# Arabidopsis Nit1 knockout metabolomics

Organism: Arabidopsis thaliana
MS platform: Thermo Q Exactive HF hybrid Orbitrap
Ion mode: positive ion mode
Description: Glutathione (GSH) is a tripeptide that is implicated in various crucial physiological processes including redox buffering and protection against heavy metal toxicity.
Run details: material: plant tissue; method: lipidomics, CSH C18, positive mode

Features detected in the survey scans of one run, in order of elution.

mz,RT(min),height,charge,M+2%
475.3423,3.87,1.6e6,-,-
215.1795,3.87,8.1e5,-,-
261.2212,3.87,7.6e5,-,-
146.3600,3.88,3.9e6,-,-
146.3637,3.88,2.9e6,-,-
233.1901,3.88,2.6e6,-,-
309.2425,3.88,2.3e6,-,-
305.2114,3.88,2.1e6,-,-
337.2742,3.88,2.0e6,-,-
128.0621,3.88,1.7e6,-,-
515.3739,3.88,1.6e6,-,-
146.6109,3.88,1.6e6,-,-
353.2689,3.88,1.5e6,-,-
146.6144,3.88,1.3e6,-,-
489.3575,3.88,7.8e5,-,-
215.0880,3.88,7.7e5,-,-
191.8862,3.88,5.0e5,-,-
764.1450,3.89,2.8e6,1,-
304.2127,3.89,2.3e6,-,-
333.2425,3.89,1.8e6,-,-
764.9374,3.89,1.7e6,-,-
501.3589,3.89,9.8e5,-,-
191.8816,3.89,7.1e5,-,-
184.0735,3.92,2.4e6,-,-
195.1381,3.92,1.3e6,-,-
775.5370,3.93,2.0e6,1,-
238.6572,3.94,5.1e6,2,-
238.9001,3.94,4.7e6,-,-
595.4745,3.94,4.0e6,1,-
792.5626,3.95,3.5e6,1,-
238.9079,3.95,2.8e6,-,-
710.4766,3.95,2.7e6,1,-
153.3680,3.95,9.9e5,-,-
937.5875,3.95,8.4e5,-,-
774.5633,3.95,6.7e5,-,-
153.3715,3.95,5.6e5,-,-
826.5958,3.96,4.4e6,1,16
822.5657,3.96,2.4e6,1,-
411.7862,3.96,1.6e6,2,-
982.6461,3.96,1.4e6,1,-
393.2797,3.96,1.0e6,-,-
413.8018,3.96,1.4e6,-,-
568.4268,3.96,1.0e6,-,-
208.6313,3.97,1.7e6,-,-
591.4986,3.97,1.7e6,-,-
208.6375,3.97,1.2e6,-,-
159.0306,3.97,9.2e5,-,-
630.5098,3.97,9.1e5,-,-
208.8821,3.97,8.8e5,-,-
216.0952,3.97,8.1e5,-,-
646.5042,3.97,6.2e5,-,-
809.5521,3.97,6.0e5,-,-
817.5134,3.97,5.5e5,-,-
208.8881,3.97,5.1e5,-,-
557.4573,3.97,5.0e5,-,-
934.6417,3.98,5.0e6,1,-
752.5317,3.98,4.3e6,1,-
214.1014,3.98,1.1e6,-,-
792.5258,3.98,8.4e5,-,-
830.5924,3.98,1.1e6,1,-
415.2249,3.98,1.1e6,-,-
445.3678,3.98,9.8e5,-,-
185.8683,3.98,9.2e5,-,-
850.5919,3.98,6.1e5,-,-
447.2509,3.98,5.7e5,-,-
142.8654,3.99,2.9e6,-,-
142.8690,3.99,1.9e6,-,-
143.1162,3.99,1.1e6,-,-
190.1303,4.00,2.6e6,-,-
311.2586,4.00,1.4e6,-,-
190.3810,4.00,1.0e6,-,-
465.2620,4.00,8.6e5,-,-
143.1197,4.00,7.3e5,-,-
185.8734,4.00,5.5e5,-,-
788.5459,4.00,4.8e6,1,104
190.1247,4.00,3.8e6,-,-
190.3755,4.00,1.8e6,-,-
847.5926,4.00,5.5e5,-,-
608.5258,4.00,4.9e5,-,-
424.7939,4.01,4.6e6,2,-
765.4722,4.01,3.4e6,1,14
787.5242,4.01,1.5e6,-,-
341.3054,4.01,1.4e6,-,-
433.3317,4.01,1.3e6,-,-
714.5159,4.01,9.6e5,-,-
808.5498,4.01,9.5e5,-,-
537.4155,4.01,8.3e5,-,-
725.4747,4.01,7.6e5,-,-
200.0740,4.01,6.8e5,-,-
212.6324,4.01,6.7e5,-,-
919.5585,4.01,6.1e5,-,-
366.3734,4.02,3.5e6,1,-
159.0112,4.02,5.9e5,-,-
143.3727,4.02,5.7e5,-,-
611.4684,4.02,5.3e5,1,-
764.0177,4.02,1.9e6,1,-
184.1248,4.02,7.2e5,-,-
429.3731,4.02,7.0e5,-,-
538.4188,4.02,5.2e5,-,-
772.5493,4.03,3.0e6,1,-
